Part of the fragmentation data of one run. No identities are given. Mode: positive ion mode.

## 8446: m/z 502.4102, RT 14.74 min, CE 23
'299.0612','100'
'415.0349','82'
'149.0446','63'
'281.0511','42'
'86.0589','41'

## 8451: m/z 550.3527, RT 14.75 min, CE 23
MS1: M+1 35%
'262.3080','100'
'351.0586','100'
'152.1071','90'
'270.2415','88'
'298.0077','87'
'517.5297','85'
'415.4219','85'
'139.1420','79'
'122.9564','79'

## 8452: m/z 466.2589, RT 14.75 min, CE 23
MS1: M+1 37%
'381.1675','100'
'202.0889','66'
'158.8608','40'
'67.0035','38'
'192.1173','36'
'342.4005','33'
'370.1844','33'
'426.7596','33'

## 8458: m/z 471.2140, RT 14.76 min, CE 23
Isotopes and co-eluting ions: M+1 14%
'471.2140','100'
'405.3194','5'
'202.0901','3'
'237.1339','3'
'309.1052','3'
'71.9948','3'
'240.7297','3'
'329.3466','2'

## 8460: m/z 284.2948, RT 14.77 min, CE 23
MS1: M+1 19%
'284.2946','100'

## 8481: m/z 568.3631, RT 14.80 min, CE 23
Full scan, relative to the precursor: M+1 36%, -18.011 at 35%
'483.2704','100'
'123.0302','44'
'484.2751','41'
'101.9602','38'
'249.9379','38'
'281.0230','36'
'146.0892','36'
'138.9258','35'
'81.8666','35'

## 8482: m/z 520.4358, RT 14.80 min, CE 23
'256.9253','100'
'206.0430','94'
'197.9769','91'
'88.9172','75'

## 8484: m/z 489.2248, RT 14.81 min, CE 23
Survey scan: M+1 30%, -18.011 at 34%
'489.2249','100'
'433.2506','1'
'377.1866','1'
'129.0714','1'
'54.0625','1'

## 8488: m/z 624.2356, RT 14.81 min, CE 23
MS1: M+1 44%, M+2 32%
'221.0840','100'
'295.1033','86'
'170.1412','76'
'574.4235','73'
'486.9239','67'

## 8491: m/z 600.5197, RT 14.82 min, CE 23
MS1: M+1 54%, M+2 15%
'415.2549','100'
'133.0858','74'
'329.1595','71'
'64.9050','63'
'582.1254','60'
'145.1502','57'
'481.8091','54'
'567.2415','54'
'302.0414','54'
'65.0402','49'

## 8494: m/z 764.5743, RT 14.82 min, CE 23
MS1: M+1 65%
'102.1277','100'
'663.4548','24'
'607.3914','12'
'85.1014','4'
'539.3517','4'
'466.3510','3'

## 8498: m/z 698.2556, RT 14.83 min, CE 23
'102.1276','100'
'509.4554','46'
'295.1031','37'
'369.1225','30'
'239.0958','26'
'123.1205','19'
'221.0845','19'
'245.2931','18'
'537.4860','17'
'549.2712','15'

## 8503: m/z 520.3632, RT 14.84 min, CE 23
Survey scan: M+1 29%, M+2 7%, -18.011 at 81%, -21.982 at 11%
'269.0375','100'
'126.0765','87'
'382.8111','84'
'211.0245','83'
'402.8038','78'
'416.8636','78'
'245.7197','76'
'225.2102','71'
'74.8733','69'
'136.9111','68'

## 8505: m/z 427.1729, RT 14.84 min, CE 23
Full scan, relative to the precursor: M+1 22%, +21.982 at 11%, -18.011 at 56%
'427.1726','100'
'147.0049','2'
'55.0640','2'
'315.1160','2'
'69.0330','1'
'135.1376','1'

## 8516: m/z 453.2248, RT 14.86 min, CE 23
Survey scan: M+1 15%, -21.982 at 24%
'453.2243','100'
'81.0699','8'
'57.0698','6'
'183.1747','4'
'99.0801','4'
'95.0852','4'
'155.1428','3'
'407.4459','3'

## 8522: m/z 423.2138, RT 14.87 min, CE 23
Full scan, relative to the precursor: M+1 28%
'423.2139','100'
'133.0857','2'
'195.8390','1'
'89.0595','1'
'71.0855','1'
'102.9159','1'
'268.9799','1'
'186.7851','1'
'117.8967','1'
'50.0153','1'

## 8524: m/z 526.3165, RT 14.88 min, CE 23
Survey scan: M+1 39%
'441.2248','100'
'327.2021','29'
'89.0598','18'
'259.1219','15'
'131.1552','15'
'90.0606','15'
'246.2262','15'

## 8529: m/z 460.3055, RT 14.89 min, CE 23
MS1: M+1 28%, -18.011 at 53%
'388.0181','100'
'443.4539','91'
'460.3039','89'
'448.5000','85'
'391.0234','82'

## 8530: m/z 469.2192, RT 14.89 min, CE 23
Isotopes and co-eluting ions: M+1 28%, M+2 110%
'469.2194','100'
'57.0294','3'
'435.2101','3'
'134.8889','3'
'103.1023','3'

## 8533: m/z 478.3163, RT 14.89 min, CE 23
'63.2222','100'
'50.9683','100'
'67.5695','98'
'55.1441','91'
'91.6185','87'
'213.7726','85'
'76.0065','83'

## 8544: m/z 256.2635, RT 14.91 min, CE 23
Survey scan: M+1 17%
'256.2632','100'
'256.1859','1'

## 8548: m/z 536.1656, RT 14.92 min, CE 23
'299.0614','100'
'503.1067','30'
'281.0538','21'
'445.1190','21'
'415.0315','19'
'79.0817','18'
'111.0329','18'
'411.9248','18'

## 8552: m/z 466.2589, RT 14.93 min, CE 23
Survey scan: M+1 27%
'174.9198','100'
'447.2986','96'
'107.9667','91'
'266.8188','91'
'367.6603','90'
'90.9767','89'
'211.1969','87'
'373.0229','84'

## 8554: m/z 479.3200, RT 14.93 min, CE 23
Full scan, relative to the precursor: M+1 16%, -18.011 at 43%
'63.4749','100'
'135.3341','99'
'97.7727','94'
'66.3810','85'
'65.8926','85'
'56.8831','83'
'404.2113','81'
'103.7951','79'
'105.5581','78'
'74.7524','78'

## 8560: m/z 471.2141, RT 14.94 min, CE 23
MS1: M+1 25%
'471.2142','100'
'237.1341','4'
'345.4072','3'
'389.2872','3'
'405.3196','3'
'139.1250','3'
'281.1931','2'

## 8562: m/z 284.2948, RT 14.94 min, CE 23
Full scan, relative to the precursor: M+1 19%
'284.2946','100'

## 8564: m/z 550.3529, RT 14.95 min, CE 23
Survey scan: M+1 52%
'71.9923','100'
'135.9648','98'
'103.1249','94'
'109.9694','94'
'205.2317','88'
'113.0282','88'

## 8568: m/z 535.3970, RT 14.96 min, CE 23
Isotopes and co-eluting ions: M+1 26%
'535.3967','100'
'202.0659','2'
'299.0618','2'
'503.1087','1'
'102.9061','1'
'224.8342','1'
'248.9911','1'
'359.0310','1'
'336.7883','1'
'533.4576','1'

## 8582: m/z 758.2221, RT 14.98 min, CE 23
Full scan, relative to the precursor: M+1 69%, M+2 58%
'299.0614','100'
'429.0885','54'
'503.1077','46'
'355.0698','40'
'415.0366','38'
'281.0510','35'
'359.0284','31'
'239.0950','14'
'221.0851','14'
'149.0451','12'

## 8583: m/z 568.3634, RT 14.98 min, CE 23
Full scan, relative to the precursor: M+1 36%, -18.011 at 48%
'483.2729','100'
'525.1713','32'
'154.1997','28'
'363.9766','26'
'495.6781','26'
'372.4262','25'

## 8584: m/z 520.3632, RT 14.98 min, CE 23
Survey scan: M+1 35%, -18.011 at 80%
'112.4845','100'
'410.6745','77'
'232.6904','75'
'129.4421','72'
'510.8295','72'
'73.8643','71'

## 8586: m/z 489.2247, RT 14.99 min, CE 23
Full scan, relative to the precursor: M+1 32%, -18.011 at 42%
'489.2249','100'
'433.2492','2'
'418.9956','1'
'377.1863','1'
'400.9837','1'
'219.1484','1'
'85.0652','1'
'61.9457','1'

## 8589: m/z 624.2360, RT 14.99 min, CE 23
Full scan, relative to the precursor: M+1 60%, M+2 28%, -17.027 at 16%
'280.9729','100'
'263.1820','95'
'239.0942','94'
'213.9520','91'
'449.0492','91'
'70.0842','85'
'157.8032','79'
'100.0290','78'

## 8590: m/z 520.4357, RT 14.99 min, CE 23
'77.9506','100'
'283.0268','89'
'287.7377','88'
'499.6913','83'
'80.0673','75'
'158.1180','74'
'140.9027','69'

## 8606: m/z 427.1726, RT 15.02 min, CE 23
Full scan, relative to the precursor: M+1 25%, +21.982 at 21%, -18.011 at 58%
'427.1725','100'
'65.9629','2'
'221.2167','2'
'176.9821','1'

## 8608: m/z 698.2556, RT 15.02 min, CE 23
'102.1276','100'
'369.1217','42'
'239.0946','35'
'221.0854','31'
'295.1030','31'
'537.4879','28'
'509.4564','22'
'371.7458','22'
'481.4278','19'
'575.4570','17'

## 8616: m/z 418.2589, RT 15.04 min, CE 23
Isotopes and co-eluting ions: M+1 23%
'82.9421','100'
'98.9271','100'
'247.8393','96'
'57.0128','94'
'58.9012','91'
'87.8694','87'
'137.1720','78'

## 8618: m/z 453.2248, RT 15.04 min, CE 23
'453.2244','100'
'155.1429','8'
'81.0698','6'
'183.1743','6'
'95.0857','5'
'133.0862','3'
'109.1011','3'
'57.0699','3'
'71.0854','3'
'251.2117','3'

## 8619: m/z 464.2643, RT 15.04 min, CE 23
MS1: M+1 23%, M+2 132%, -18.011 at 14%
'119.9824','100'
'429.7794','92'
'63.9387','77'
'224.8817','76'
'150.8965','75'
'203.0426','70'
'267.8871','70'
'348.9434','69'

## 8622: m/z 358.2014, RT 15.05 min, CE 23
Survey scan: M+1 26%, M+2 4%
'358.2011','100'
'227.8098','44'

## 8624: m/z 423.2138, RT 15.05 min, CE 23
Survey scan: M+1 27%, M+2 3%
'423.2140','100'
'89.0597','2'
'152.3468','1'
'183.5761','1'
'57.0246','1'

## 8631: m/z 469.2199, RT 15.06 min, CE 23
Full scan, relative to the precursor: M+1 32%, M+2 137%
'469.2198','100'
'462.7535','4'
'95.0950','3'
'52.0460','3'

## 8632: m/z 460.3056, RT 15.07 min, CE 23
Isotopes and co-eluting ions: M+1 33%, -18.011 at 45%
'82.9449','100'
'460.3073','94'
'384.1982','56'
'115.0658','55'
'148.1713','53'
'304.1513','53'
'77.0787','51'

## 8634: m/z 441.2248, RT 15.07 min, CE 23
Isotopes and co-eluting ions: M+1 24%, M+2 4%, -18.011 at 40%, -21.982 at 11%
'441.2245','100'
'441.2930','9'
'441.1917','4'

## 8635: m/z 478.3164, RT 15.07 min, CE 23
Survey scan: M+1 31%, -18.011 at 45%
'114.5236','100'
'90.4390','96'
'63.6871','93'
'332.6590','84'
'78.4810','83'
'430.6354','82'
'82.4699','81'
'149.0346','76'
'129.7012','70'

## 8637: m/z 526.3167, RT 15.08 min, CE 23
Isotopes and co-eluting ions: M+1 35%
'441.2241','100'
'327.2011','40'
'107.9668','30'
'202.0657','28'
'345.2238','21'
'142.0748','21'
'89.0598','20'
'67.0750','20'
'173.2129','20'
'181.9250','20'

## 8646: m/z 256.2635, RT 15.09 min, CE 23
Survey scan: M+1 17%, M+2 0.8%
'256.2632','100'

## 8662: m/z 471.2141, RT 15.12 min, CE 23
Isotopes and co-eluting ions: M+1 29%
'471.2142','100'
'405.3223','5'
'119.9952','3'
'237.1329','2'
'57.9644','2'
'121.0507','2'
'141.8898','2'
'266.9609','2'
'185.0297','2'
'288.2766','2'

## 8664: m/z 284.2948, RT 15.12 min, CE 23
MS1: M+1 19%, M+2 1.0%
'284.2946','100'

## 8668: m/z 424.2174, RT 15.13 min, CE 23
'424.2170','100'
'56.0254','4'
'76.9433','4'
'86.9118','4'

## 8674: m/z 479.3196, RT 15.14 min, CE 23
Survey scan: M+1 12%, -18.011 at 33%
'136.0710','100'
'238.1854','99'
'163.2069','95'
'421.1594','92'
'196.0452','91'

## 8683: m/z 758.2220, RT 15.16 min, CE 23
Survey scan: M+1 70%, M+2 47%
'299.0618','100'
'429.0883','68'
'503.1071','56'
'355.0701','44'
'415.0367','39'
'359.0278','36'
'281.0509','35'
'239.0948','22'
'221.0842','19'
'149.0448','14'

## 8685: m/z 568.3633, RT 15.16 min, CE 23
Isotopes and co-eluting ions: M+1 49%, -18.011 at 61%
'483.2717','100'
'346.9016','32'
'250.8549','29'
'276.2042','28'
'476.2653','28'
'271.0421','26'
'136.1733','25'

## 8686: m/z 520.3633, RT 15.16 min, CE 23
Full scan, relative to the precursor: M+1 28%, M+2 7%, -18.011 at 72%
'462.1395','100'
'511.7586','96'
'77.8929','87'
'128.0665','86'
'272.9916','85'
'66.8829','81'

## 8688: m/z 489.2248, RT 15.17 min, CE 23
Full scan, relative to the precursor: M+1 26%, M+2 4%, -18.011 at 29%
'489.2252','100'
'377.1880','2'
'418.9946','2'
'433.2495','1'
'210.7741','1'
'52.0686','1'

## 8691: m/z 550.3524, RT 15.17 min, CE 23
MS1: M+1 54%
'415.1196','100'
'517.3900','91'
'86.0292','85'
'224.0299','83'

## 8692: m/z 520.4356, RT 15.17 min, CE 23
'202.0656','100'
'124.9477','70'
'127.9078','68'
'72.9650','62'
'162.1954','61'
'454.8522','60'
'150.1620','59'
'88.9359','57'

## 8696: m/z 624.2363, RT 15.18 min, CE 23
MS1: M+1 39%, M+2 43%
'202.0656','100'
'369.1234','88'
'295.1023','68'
'158.0315','59'
'239.0949','56'
'364.7712','55'
'266.2467','54'

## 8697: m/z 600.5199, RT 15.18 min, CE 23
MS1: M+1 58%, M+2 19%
'232.8275','100'
'133.0861','97'
'479.7074','91'
'88.0281','79'
'434.4727','79'
'380.4358','77'
'596.5735','73'
'201.8705','69'
'488.0722','69'
'154.9493','68'

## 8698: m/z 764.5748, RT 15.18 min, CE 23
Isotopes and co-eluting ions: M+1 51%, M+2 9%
'102.1277','100'
'663.4511','31'
'607.3920','15'
'93.0253','5'
'184.0735','5'
'433.2113','5'
'707.8320','5'
'176.9654','4'
'551.3314','4'
'99.9412','4'

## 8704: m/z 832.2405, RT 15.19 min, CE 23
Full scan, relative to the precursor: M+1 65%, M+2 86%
'355.0701','100'
'299.0612','36'
'239.0951','19'
'415.0373','17'
'429.0878','16'
'281.0515','15'
'221.0846','12'
'359.0291','11'
'787.3649','8'
'447.6510','7'

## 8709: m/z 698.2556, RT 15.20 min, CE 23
'102.1276','100'
'295.1035','42'
'509.4570','39'
'537.4882','38'
'369.1217','27'
'239.0945','22'
'461.3275','20'
'453.3949','19'
'127.8344','17'
'537.6558','16'

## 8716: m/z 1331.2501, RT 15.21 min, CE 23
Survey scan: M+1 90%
'149.1329','100'
'147.1170','98'
'437.4570','83'
'211.1641','76'

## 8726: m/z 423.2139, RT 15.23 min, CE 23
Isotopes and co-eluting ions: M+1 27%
'423.2140','100'
'89.0599','2'
'133.0859','1'
'397.0000','1'
'119.9885','1'
'331.7645','1'

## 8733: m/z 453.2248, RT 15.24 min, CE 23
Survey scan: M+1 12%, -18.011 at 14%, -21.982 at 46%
'453.2245','100'
'81.0700','7'
'155.1432','6'
'183.1747','4'
'127.1118','4'
'369.8043','4'
'89.0598','3'
'67.0739','3'
'83.0857','3'
'147.9983','3'

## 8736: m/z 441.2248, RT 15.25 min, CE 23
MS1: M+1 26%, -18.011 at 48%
'441.2245','100'
'441.2914','8'

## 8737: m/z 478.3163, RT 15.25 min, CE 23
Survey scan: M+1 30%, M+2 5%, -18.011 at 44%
'94.0769','100'
'434.1601','97'
'118.0805','84'
'205.0232','82'
'262.3083','82'
'199.2294','80'
'64.9832','76'

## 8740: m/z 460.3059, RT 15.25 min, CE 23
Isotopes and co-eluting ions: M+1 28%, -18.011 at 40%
'99.0473','100'
'135.8856','94'
'407.9792','89'
'78.0038','88'
'169.9293','87'
'200.8970','87'
'50.0563','83'

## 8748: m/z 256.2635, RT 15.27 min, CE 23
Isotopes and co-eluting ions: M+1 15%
'256.2632','100'

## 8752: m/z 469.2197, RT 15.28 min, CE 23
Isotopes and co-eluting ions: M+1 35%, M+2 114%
'469.2192','100'
'102.0314','3'
'129.8971','3'
'168.8092','3'
'60.9055','3'
'273.0895','2'
'150.8774','2'

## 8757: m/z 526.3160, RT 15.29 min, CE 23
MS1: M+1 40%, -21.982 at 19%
'441.2237','100'
'327.2012','36'
'133.0859','25'
'107.9667','21'
'442.7006','13'
'303.9600','12'
'62.9134','12'

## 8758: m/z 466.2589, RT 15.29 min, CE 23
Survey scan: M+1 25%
'381.1686','100'
'110.0201','69'
'202.9793','68'
'69.0224','64'
'60.0132','60'
'362.1455','57'

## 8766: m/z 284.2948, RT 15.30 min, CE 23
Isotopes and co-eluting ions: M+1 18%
'284.2946','100'

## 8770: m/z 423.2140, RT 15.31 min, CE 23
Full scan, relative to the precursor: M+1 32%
'81.0697','100'
'103.9598','87'
'57.0512','85'
'126.0620','83'
'90.1243','79'

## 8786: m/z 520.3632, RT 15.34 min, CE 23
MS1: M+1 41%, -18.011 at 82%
'299.0602','100'
'69.9947','86'
'462.5643','71'
'210.0379','66'

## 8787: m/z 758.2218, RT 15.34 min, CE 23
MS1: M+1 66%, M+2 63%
'299.0615','100'
'503.1071','64'
'429.0882','56'
'355.0705','48'
'415.0363','37'
'281.0511','33'
'359.0279','29'
'239.0950','20'
'221.0843','18'
'149.0450','14'

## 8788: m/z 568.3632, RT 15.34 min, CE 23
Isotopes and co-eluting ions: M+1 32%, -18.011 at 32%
'483.2721','100'
'535.9330','28'
'114.0452','28'
'544.7896','27'
'104.9415','26'
'171.1697','25'

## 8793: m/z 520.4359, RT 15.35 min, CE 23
'498.0193','100'
'103.5693','98'
'133.7697','92'
'322.5119','92'
'73.6124','91'
'161.3897','90'
'110.5044','88'
'136.8958','87'
'185.5255','86'
'69.4580','85'

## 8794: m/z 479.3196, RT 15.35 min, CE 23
'268.0989','100'
'98.9300','100'
'56.8957','97'
'338.9724','97'

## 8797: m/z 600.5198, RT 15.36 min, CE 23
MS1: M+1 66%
'415.2551','100'
'410.8488','52'
'133.0863','48'
'124.0666','44'

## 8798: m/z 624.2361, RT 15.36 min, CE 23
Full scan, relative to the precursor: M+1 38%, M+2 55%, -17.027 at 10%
'370.2560','100'
'295.1033','91'
'192.9751','84'
'74.1056','83'

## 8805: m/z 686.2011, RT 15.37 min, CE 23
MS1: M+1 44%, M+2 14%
'431.0866','100'
'429.0889','54'
'430.0893','40'
'357.0675','38'
'355.0705','34'
'359.0277','34'
'361.0256','28'
'356.0702','18'
'686.2017','17'
'239.0953','12'

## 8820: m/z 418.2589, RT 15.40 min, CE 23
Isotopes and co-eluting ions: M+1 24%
'205.0597','100'
'260.0061','98'
'135.9160','86'

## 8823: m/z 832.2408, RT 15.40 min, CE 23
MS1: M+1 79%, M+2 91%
'355.0702','100'
'299.0617','26'
'239.0955','22'
'429.0907','16'
'281.0515','15'
'503.1102','15'
'359.0308','12'
'221.0848','10'
'415.0366','9'
'354.7327','7'

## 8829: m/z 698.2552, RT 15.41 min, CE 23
'102.1277','100'
'509.4529','44'
'369.1227','32'
'239.0949','32'
'295.1038','26'
'481.4259','25'
'221.0843','23'
'299.0620','21'
'118.8754','20'
'102.1240','19'

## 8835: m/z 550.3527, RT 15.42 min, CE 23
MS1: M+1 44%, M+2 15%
'96.0058','100'
'218.1660','88'
'414.8362','85'
'359.7551','84'
'160.9692','82'
'207.1675','81'
'360.3816','79'
'176.1356','78'
'149.8419','78'
'103.0363','77'

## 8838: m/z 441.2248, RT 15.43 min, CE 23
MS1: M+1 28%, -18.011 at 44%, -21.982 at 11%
'441.2244','100'
'441.2971','8'
'441.1907','5'

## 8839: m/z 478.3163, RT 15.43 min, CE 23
'92.0059','100'
'255.0321','96'
'114.8875','84'
'87.9567','80'

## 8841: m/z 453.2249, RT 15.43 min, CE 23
'453.2243','100'
'155.1425','6'
'183.1745','5'
'127.1114','4'
'81.0699','4'
'71.0853','3'
'95.0854','3'
'342.8595','3'
'122.1054','3'
'310.2839','3'

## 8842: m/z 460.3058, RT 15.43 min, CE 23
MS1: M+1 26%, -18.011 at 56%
'172.9414','100'
'116.9420','99'
'141.9255','95'
'410.0709','92'
'86.8621','86'
'460.3096','86'

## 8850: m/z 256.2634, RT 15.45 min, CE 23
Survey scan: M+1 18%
'256.2633','100'

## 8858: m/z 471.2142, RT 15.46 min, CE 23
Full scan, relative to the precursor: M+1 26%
'471.2142','100'
'237.1333','4'
'98.0310','3'
'81.9214','3'
'405.3217','2'
'55.9229','2'
'83.8866','2'
'280.1454','2'
'424.0691','2'
'439.2545','2'

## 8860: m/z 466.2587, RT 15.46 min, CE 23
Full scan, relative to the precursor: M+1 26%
'381.1643','100'
'107.9670','98'
'239.9208','69'
'118.8617','64'

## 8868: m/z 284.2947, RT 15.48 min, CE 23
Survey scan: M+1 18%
'284.2946','100'

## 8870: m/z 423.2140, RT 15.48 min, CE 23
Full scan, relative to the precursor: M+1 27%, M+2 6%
'423.2141','100'
'133.0860','1'
'89.0597','1'
'167.8103','1'
'292.1707','1'
'52.9312','1'
'137.9719','1'

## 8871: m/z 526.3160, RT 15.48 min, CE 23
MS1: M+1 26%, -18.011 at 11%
'441.2245','100'
'327.2011','47'
'89.0596','21'
'231.1198','16'
'190.9636','15'
'249.2883','14'
'288.8215','13'

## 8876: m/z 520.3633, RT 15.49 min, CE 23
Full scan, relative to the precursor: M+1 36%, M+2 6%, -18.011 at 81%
'453.2221','100'
'104.9658','86'
'509.5979','80'
'63.9482','78'
'74.8936','74'
'100.9318','72'

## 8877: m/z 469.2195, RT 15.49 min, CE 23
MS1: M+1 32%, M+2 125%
'469.2193','100'
'180.1231','3'
'452.3302','3'
'458.2363','3'
'58.9471','3'
'76.9931','3'
'283.2768','3'
'97.9565','3'
'76.8918','3'
'140.8166','2'

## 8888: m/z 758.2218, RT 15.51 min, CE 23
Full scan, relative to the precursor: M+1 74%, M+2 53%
'299.0614','100'
'429.0885','73'
'503.1071','57'
'355.0695','55'
'359.0283','49'
'415.0369','45'
'281.0507','42'
'239.0946','24'
'221.0846','14'
'149.0452','12'

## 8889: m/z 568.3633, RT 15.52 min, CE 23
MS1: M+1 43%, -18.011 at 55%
'483.2727','100'
'268.9644','25'
'265.2139','25'
'201.1026','23'
'543.2141','23'
'457.8604','23'
'135.8503','22'
'121.8821','19'

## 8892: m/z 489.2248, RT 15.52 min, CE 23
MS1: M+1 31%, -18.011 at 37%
'489.2249','100'
'377.1870','2'
'433.2494','2'
'391.3766','1'
'326.4030','1'
'196.9478','1'
'221.8631','1'
'70.8877','1'

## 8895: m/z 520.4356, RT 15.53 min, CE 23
'227.1546','100'
'154.2027','96'
'160.8270','91'
'427.1197','84'
'96.0451','84'

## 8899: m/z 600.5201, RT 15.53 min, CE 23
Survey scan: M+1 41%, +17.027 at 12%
'415.2515','100'
'594.7365','97'
'406.0604','86'
'388.1200','83'

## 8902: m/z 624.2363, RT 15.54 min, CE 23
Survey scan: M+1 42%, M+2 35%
'298.9684','100'
'241.0687','84'
'414.3106','83'
'74.9294','79'

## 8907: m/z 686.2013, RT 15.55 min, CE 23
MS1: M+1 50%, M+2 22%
'431.0866','100'
'429.0886','60'
'430.0892','47'
'355.0701','37'
'357.0669','36'
'361.0269','29'
'359.0293','26'
'356.0721','19'
'239.0950','17'
'360.0297','14'

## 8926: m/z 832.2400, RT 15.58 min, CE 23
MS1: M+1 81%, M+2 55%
'355.0700','100'
'429.0889','34'
'299.0623','30'
'239.0952','15'
'281.0519','11'
'415.0375','10'
'822.1501','9'
'341.0204','9'
'134.1555','8'

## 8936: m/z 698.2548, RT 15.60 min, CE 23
'102.1276','100'
'509.4555','59'
'295.1034','48'
'397.3314','46'
'221.0848','43'
'537.4853','38'
'481.4255','36'
'239.0954','33'
'425.3621','30'
'602.0092','28'

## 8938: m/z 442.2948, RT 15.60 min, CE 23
'442.2989','100'
'310.3394','16'
'196.8629','16'
'247.1588','16'
'125.1443','15'
'63.9001','15'
'115.0505','15'

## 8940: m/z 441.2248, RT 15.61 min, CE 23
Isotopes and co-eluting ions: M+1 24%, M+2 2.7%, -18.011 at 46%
'441.2245','100'
'441.2979','7'

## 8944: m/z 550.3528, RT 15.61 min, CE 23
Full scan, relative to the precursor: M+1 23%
'273.8015','100'
'82.3492','88'
'132.6162','85'
'178.3262','83'
'67.1952','80'
'246.0616','78'
'65.2559','77'
'101.2747','69'
'78.5385','68'

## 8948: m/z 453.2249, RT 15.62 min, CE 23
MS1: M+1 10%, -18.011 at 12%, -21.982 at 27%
'453.2243','100'
'81.0699','6'
'95.0856','5'
'109.1010','5'
'127.1115','5'
'183.1741','4'
'155.1426','4'
'89.0595','3'
'204.8236','3'
'198.8632','3'

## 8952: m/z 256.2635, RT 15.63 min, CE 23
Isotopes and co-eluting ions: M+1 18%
'256.2633','100'
'256.1849','1'

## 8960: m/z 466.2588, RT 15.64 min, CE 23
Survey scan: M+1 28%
'381.1668','100'
'232.2609','83'
'149.1427','80'
'454.9891','75'
'268.1072','74'
'83.8915','73'
'70.0613','72'
'149.1519','68'
'151.0909','63'
'171.1364','57'

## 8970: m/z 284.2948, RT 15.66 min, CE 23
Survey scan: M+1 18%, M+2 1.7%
'284.2946','100'

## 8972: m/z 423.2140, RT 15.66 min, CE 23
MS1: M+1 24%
'423.2139','100'
'89.0597','2'
'240.0823','1'
'96.9046','1'
'73.0594','1'
'170.0822','1'

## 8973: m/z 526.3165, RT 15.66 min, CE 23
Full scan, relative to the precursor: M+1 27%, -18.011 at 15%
'441.2241','100'
'327.2022','33'
'107.9666','27'
'375.6551','17'
'116.8759','15'
'297.1999','15'
'152.9713','14'
'84.9510','13'
'422.2392','13'
'233.0935','13'

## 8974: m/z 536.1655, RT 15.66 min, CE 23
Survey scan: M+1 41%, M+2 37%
'299.0621','100'
'503.1075','41'
'281.0509','41'
'415.0337','35'
'413.7309','34'
'147.0209','32'
'73.9493','30'
'255.2469','28'
'250.8989','28'
'77.0312','25'

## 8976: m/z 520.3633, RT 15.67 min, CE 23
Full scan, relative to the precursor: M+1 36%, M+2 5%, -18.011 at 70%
'311.2650','100'
'119.9716','89'
'341.8424','83'
'155.8745','83'
'55.9591','75'

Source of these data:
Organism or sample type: Homo sapiens
Instrument: Thermo Orbitrap Exploris 240
Study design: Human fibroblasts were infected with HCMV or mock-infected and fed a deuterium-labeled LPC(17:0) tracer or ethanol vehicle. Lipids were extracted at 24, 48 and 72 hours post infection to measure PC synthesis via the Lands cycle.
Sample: time: 24 hours post infection; treatment: mock infection; material: cultured fibroblast cells; strain: HFF-hTERT fibroblasts; sample source: Primary human fibroblast cells (HFF)
Dataset: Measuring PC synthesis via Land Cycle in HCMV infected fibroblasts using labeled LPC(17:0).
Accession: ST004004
